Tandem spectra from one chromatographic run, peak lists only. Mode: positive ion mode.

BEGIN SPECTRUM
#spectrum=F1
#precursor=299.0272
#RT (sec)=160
Product m/z,height
116.021,4
184.009,33
185.010,11
221.026,5
268.907,12
282.905,8
297.155,8
297.242,66
299.026,100
END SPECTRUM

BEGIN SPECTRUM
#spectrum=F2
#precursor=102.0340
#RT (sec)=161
Product m/z,height
81.016,52
88.024,100
END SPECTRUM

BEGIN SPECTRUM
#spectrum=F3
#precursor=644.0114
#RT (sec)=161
Product m/z,height
413.845,17
437.771,11
442.837,9
448.787,16
473.725,8
482.353,4
498.807,13
558.840,5
562.773,6
569.137,8
573.789,12
598.898,4
611.063,8
623.048,8
641.147,7
644.011,100
END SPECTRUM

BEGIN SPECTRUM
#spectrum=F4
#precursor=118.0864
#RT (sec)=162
Product m/z,height
117.617,8
118.088,100
END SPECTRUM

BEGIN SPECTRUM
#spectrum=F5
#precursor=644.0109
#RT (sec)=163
Product m/z,height
341.841,2
350.865,11
388.910,6
390.769,16
401.926,8
472.687,6
476.758,11
486.802,12
504.340,10
524.368,6
532.770,7
546.951,7
552.833,10
557.773,7
562.600,7
580.795,11
635.138,5
644.010,100
END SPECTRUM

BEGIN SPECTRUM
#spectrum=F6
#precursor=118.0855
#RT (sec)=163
Product m/z,height
118.037,22
118.086,100
118.123,12
END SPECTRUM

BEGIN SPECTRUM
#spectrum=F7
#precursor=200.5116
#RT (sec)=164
Product m/z,height
93.061,20
107.058,16
108.045,14
109.040,20
148.016,45
152.139,18
156.013,100
157.021,18
157.069,18
159.969,11
165.164,14
168.968,18
171.998,17
173.016,5
176.976,24
181.141,20
181.989,19
182.983,21
185.972,91
186.976,7
187.971,34
189.002,50
END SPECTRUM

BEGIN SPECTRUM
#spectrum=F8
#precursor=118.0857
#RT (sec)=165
Product m/z,height
96.023,17
118.086,100
END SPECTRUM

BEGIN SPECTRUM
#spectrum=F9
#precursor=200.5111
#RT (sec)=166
Product m/z,height
107.058,18
130.004,17
135.115,23
138.952,16
156.011,100
157.023,25
167.967,17
168.074,26
176.980,17
185.975,68
186.977,21
187.975,27
189.004,29
190.001,30
191.936,4
END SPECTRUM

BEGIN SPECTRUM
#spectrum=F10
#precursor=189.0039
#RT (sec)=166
Product m/z,height
121.098,16
134.060,37
152.952,70
156.008,93
167.056,42
167.979,50
170.970,49
172.101,51
189.001,100
END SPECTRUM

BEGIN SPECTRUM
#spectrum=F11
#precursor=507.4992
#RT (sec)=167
Product m/z,height
210.923,15
214.962,12
221.077,19
266.909,22
277.861,26
286.113,19
288.890,23
310.911,23
312.971,16
339.845,18
347.280,9
358.918,18
378.837,23
390.333,28
436.321,29
437.138,12
448.863,16
451.513,20
452.005,22
461.733,9
465.857,21
469.763,13
486.941,22
498.491,41
498.538,23
498.983,15
499.112,22
507.500,100
END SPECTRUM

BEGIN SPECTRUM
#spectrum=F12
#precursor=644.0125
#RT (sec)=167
Product m/z,height
262.952,10
306.893,12
364.929,12
428.787,11
436.854,11
445.876,8
472.936,7
478.745,7
479.022,19
492.352,10
497.463,5
497.841,13
551.899,11
576.862,13
625.064,17
626.062,2
629.753,12
644.007,100
END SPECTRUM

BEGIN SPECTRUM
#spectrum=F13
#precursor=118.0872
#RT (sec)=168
Product m/z,height
99.946,13
100.023,3
118.086,100
END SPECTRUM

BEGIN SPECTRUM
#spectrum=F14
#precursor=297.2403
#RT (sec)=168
Product m/z,height
180.086,15
199.063,8
204.932,16
215.024,15
241.988,15
242.976,13
256.849,4
271.007,14
279.248,17
295.256,9
297.237,100
END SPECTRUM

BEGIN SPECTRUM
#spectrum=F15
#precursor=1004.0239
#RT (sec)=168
Product m/z,height
84.914,10
247.007,10
391.386,16
540.506,13
542.209,3
559.647,3
753.622,6
757.770,12
784.682,9
816.626,10
903.009,10
907.097,5
922.028,12
924.017,7
943.238,7
944.009,100
944.997,42
945.184,7
945.725,9
945.999,8
946.933,9
999.926,4
END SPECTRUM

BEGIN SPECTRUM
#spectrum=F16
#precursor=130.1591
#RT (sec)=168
Product m/z,height
92.940,7
130.159,100
END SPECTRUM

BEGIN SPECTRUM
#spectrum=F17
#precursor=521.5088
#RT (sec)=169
Product m/z,height
130.051,13
228.906,15
229.920,11
247.932,15
336.276,10
339.033,3
383.140,8
450.899,8
461.922,10
468.858,16
495.291,24
498.494,23
499.140,18
499.168,13
499.981,17
502.204,9
507.490,100
508.491,16
509.704,4
510.768,4
513.369,4
516.503,14
517.005,18
END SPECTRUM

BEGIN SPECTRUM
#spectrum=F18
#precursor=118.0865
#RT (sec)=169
Product m/z,height
118.088,100
END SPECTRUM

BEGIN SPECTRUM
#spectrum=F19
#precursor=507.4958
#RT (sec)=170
Product m/z,height
177.978,10
229.937,10
232.929,10
279.014,10
296.850,9
304.312,12
311.832,8
330.962,14
332.284,6
332.336,14
333.129,12
352.822,10
353.088,17
355.247,11
357.861,14
372.335,16
378.936,9
414.327,10
448.801,9
450.893,8
463.150,13
465.877,6
470.936,10
480.983,20
495.308,10
498.489,23
498.554,11
507.499,100
END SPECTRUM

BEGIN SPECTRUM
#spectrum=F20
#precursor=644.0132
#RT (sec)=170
Product m/z,height
217.030,10
363.155,11
411.856,13
444.695,8
472.820,12
479.807,4
488.805,16
540.764,8
541.407,7
546.792,5
577.787,6
625.132,10
640.996,7
644.010,100
END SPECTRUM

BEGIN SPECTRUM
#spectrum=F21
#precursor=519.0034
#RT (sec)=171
Product m/z,height
129.094,26
185.950,20
209.030,21
270.917,33
272.887,20
290.950,15
329.979,20
340.936,6
341.929,21
412.750,20
413.906,8
424.506,36
438.833,16
439.892,28
453.955,20
454.937,21
456.265,6
472.951,32
480.852,19
495.540,14
498.492,23
498.985,25
501.398,9
507.499,100
508.003,24
510.507,31
515.721,10
516.522,34
END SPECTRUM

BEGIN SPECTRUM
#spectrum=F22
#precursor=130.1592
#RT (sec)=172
Product m/z,height
113.064,12
130.159,100
END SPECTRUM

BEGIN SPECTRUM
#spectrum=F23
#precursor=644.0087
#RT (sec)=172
Product m/z,height
215.917,11
299.004,8
332.221,4
351.824,11
359.248,3
373.903,8
404.845,8
440.300,9
468.846,9
510.792,7
547.279,7
547.872,6
566.261,7
579.094,11
580.782,9
611.021,8
630.613,6
641.873,7
642.445,8
644.011,100
END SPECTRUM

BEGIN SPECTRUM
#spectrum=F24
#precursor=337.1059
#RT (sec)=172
Product m/z,height
89.059,10
151.094,16
152.099,17
157.099,15
173.049,6
210.072,22
227.079,15
292.913,15
300.974,10
320.901,8
325.949,22
328.286,28
334.878,10
335.166,15
335.228,16
335.286,17
337.110,100
END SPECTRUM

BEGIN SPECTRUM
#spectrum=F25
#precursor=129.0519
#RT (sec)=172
Product m/z,height
111.082,3
129.052,100
END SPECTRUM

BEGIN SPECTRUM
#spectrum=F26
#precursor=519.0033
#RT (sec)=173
Product m/z,height
223.042,12
227.896,15
229.918,13
257.879,12
267.953,9
289.200,12
298.882,3
316.920,13
328.897,22
341.845,13
382.861,14
382.962,17
386.471,13
389.343,14
395.985,15
416.841,9
429.955,11
443.858,11
449.975,6
465.883,8
498.494,29
501.998,10
507.506,100
507.995,21
509.505,16
516.989,9
END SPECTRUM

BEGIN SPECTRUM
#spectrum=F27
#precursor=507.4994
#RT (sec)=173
Product m/z,height
95.011,22
175.975,15
254.881,14
297.242,20
307.935,24
320.916,14
328.391,14
339.908,14
370.967,14
374.357,17
374.824,8
377.888,18
378.220,4
386.409,16
391.984,13
397.101,3
398.873,19
401.927,10
413.922,16
426.822,13
429.807,16
433.955,10
440.911,18
451.489,18
497.097,8
498.489,64
499.180,12
507.503,100
END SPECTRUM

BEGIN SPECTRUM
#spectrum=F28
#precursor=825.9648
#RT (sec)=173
Product m/z,height
178.997,6
245.894,7
277.909,6
301.904,6
335.910,9
337.954,5
355.902,7
377.911,8
411.925,5
445.873,8
449.910,9
467.930,6
531.943,9
544.093,9
558.818,5
569.086,6
581.933,26
583.938,6
593.809,6
650.250,9
684.685,6
694.044,8
694.382,5
711.957,6
748.008,5
758.631,5
823.041,6
825.965,100
END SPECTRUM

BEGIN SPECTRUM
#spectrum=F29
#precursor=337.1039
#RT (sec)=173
Product m/z,height
197.048,8
244.053,18
273.888,15
281.216,16
313.095,18
315.074,13
317.726,10
319.285,12
321.317,14
326.930,16
328.925,20
335.191,9
335.230,13
335.272,17
337.106,100
END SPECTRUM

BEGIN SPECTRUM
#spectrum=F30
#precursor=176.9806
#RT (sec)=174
Product m/z,height
125.002,10
133.977,12
158.978,11
159.986,5
176.981,100
END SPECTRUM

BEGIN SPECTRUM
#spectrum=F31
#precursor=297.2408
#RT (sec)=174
Product m/z,height
213.906,8
239.234,5
250.093,2
256.103,8
257.032,8
257.263,8
275.262,5
295.186,7
297.243,100
END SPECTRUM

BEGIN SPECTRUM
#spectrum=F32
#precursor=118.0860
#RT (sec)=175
Product m/z,height
117.075,15
118.088,100
118.361,3
END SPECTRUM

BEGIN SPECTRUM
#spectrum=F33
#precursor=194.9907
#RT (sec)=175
Product m/z,height
105.035,10
176.981,98
177.979,17
194.994,100
END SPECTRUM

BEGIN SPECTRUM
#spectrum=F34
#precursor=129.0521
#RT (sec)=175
Product m/z,height
91.055,11
98.513,11
129.052,100
END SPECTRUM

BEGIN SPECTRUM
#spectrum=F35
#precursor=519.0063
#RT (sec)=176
Product m/z,height
158.006,20
227.930,21
229.930,26
233.929,34
235.888,25
290.913,20
303.887,22
309.977,19
340.936,33
371.834,30
395.485,34
395.975,22
405.824,24
412.052,28
433.944,26
434.943,17
451.015,30
455.028,38
459.355,16
480.489,26
498.488,86
499.014,35
499.168,20
502.374,25
507.498,100
508.003,45
508.512,16
509.495,24
END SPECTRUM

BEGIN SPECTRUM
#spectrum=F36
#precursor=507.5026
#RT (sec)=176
Product m/z,height
241.020,16
250.916,12
296.846,10
299.963,19
300.907,12
302.888,13
308.897,10
315.329,22
347.845,18
394.779,10
406.946,10
410.958,12
442.486,16
442.832,11
451.497,15
452.833,10
454.933,10
456.998,13
459.842,10
465.139,13
471.282,12
472.348,18
489.485,13
493.902,13
498.494,100
498.932,10
503.728,9
507.506,76
END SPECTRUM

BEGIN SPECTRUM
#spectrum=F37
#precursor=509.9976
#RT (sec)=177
Product m/z,height
126.066,15
167.935,19
220.968,13
248.918,17
250.907,13
275.159,13
275.857,23
291.861,31
311.186,16
312.377,17
322.360,17
328.876,23
328.968,18
332.237,16
332.852,20
341.077,26
363.152,19
369.896,16
386.821,20
398.246,13
410.887,20
413.939,21
490.822,16
498.495,17
498.579,17
503.573,20
507.505,100
507.981,23
END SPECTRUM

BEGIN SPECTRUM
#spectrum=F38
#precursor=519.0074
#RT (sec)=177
Product m/z,height
189.000,21
250.911,20
294.839,19
307.019,19
320.123,31
321.931,15
330.978,30
335.814,26
359.865,24
361.811,14
382.875,23
394.887,21
395.480,66
431.339,21
433.479,21
433.945,24
436.941,17
446.966,15
449.130,18
476.860,25
478.040,29
492.824,22
498.492,100
500.994,34
507.495,88
508.002,23
517.241,15
519.006,27
END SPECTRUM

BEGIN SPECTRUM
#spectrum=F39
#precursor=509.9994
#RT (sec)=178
Product m/z,height
95.010,10
151.946,12
249.926,14
279.158,11
317.952,11
320.915,13
341.906,12
346.431,14
361.939,10
395.487,12
425.812,12
442.478,12
451.500,18
451.949,11
454.934,12
460.490,17
466.853,17
468.998,11
472.945,11
473.976,12
492.988,16
498.447,12
498.494,53
498.999,12
501.664,13
507.446,12
507.501,100
508.003,69
END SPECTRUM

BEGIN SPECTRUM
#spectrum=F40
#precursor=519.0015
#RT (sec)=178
Product m/z,height
149.025,16
213.880,10
232.961,11
245.890,15
312.955,13
323.217,17
327.224,13
332.904,10
341.074,14
341.920,13
358.852,16
402.902,13
414.269,12
438.846,18
452.940,12
453.953,21
454.939,20
461.037,12
491.481,11
498.479,13
498.981,11
499.993,15
507.498,100
509.974,13
510.500,21
515.003,10
516.521,11
517.015,13
END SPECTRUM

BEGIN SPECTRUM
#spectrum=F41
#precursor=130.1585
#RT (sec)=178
Product m/z,height
88.039,4
130.158,100
END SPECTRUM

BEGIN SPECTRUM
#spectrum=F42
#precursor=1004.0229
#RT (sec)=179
Product m/z,height
84.083,14
426.837,7
526.525,2
546.102,2
596.748,6
674.637,5
728.721,4
729.207,11
741.863,10
751.934,10
829.247,6
831.274,10
845.510,3
870.651,4
879.580,7
936.375,5
943.985,100
944.984,27
948.739,5
955.037,3
996.083,7
END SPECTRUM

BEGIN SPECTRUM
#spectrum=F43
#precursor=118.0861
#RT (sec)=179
Product m/z,height
118.086,100
END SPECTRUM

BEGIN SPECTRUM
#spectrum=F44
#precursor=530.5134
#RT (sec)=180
Product m/z,height
158.056,17
213.922,21
270.922,14
291.198,18
299.960,13
316.863,17
358.905,17
370.810,13
381.111,21
401.029,25
413.906,12
414.845,9
417.259,9
427.241,10
442.484,18
452.150,14
476.306,22
484.787,14
494.813,16
498.488,17
507.492,100
507.997,28
509.840,14
510.840,13
514.923,11
519.018,16
519.506,13
528.023,14
END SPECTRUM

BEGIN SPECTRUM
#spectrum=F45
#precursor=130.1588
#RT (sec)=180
Product m/z,height
129.052,7
130.086,14
130.160,100
130.588,2
END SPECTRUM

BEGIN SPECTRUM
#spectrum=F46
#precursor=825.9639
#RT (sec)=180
Product m/z,height
167.048,12
247.901,9
247.928,13
255.077,6
256.961,12
266.881,13
270.937,7
307.911,8
308.984,6
335.905,12
336.887,8
339.938,7
340.934,7
348.128,7
454.898,8
470.919,7
484.693,8
489.009,11
583.028,15
588.668,11
600.920,8
654.284,10
671.405,12
693.948,8
695.936,7
696.944,8
759.075,12
825.962,100
END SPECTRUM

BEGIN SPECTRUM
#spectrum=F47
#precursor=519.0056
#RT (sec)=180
Product m/z,height
175.996,14
250.943,19
252.898,9
293.915,12
319.932,13
321.952,10
330.933,12
334.873,14
335.916,11
359.853,10
363.880,16
386.943,11
394.335,14
395.472,19
412.299,23
413.918,14
433.930,14
442.002,11
463.441,10
475.807,15
489.463,17
498.494,51
498.993,24
499.030,11
507.495,100
507.991,25
510.507,13
516.504,15
END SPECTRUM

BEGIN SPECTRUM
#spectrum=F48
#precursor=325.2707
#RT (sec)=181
Product m/z,height
117.091,28
160.993,29
179.909,39
205.061,6
208.970,48
253.137,27
267.228,22
271.152,16
290.352,18
290.894,6
303.133,24
307.245,27
308.916,33
309.227,15
316.386,33
322.954,25
325.273,100
END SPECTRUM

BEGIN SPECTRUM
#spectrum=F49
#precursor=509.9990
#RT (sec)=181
Product m/z,height
120.028,9
232.922,8
242.061,9
245.932,10
249.102,9
251.018,10
256.976,7
282.242,10
320.932,8
321.925,7
364.900,9
382.074,13
388.883,7
395.486,26
426.508,7
451.488,8
454.929,12
456.992,10
465.889,8
480.499,9
488.481,8
498.488,8
498.518,8
498.997,35
503.661,10
504.031,10
507.497,100
507.994,9
END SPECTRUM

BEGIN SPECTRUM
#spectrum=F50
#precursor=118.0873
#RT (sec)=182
Product m/z,height
99.002,15
118.086,100
END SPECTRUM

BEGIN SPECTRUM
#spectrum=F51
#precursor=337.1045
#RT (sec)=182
Product m/z,height
83.019,4
123.113,12
223.016,18
235.087,18
238.894,21
239.248,16
289.205,19
318.896,30
326.930,25
328.933,13
335.186,14
335.254,20
337.102,100
END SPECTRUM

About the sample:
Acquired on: maXis
Run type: pooled QC
Method: C18 reverse phase, ESI positive, maXis
Data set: Shiseido skin samples
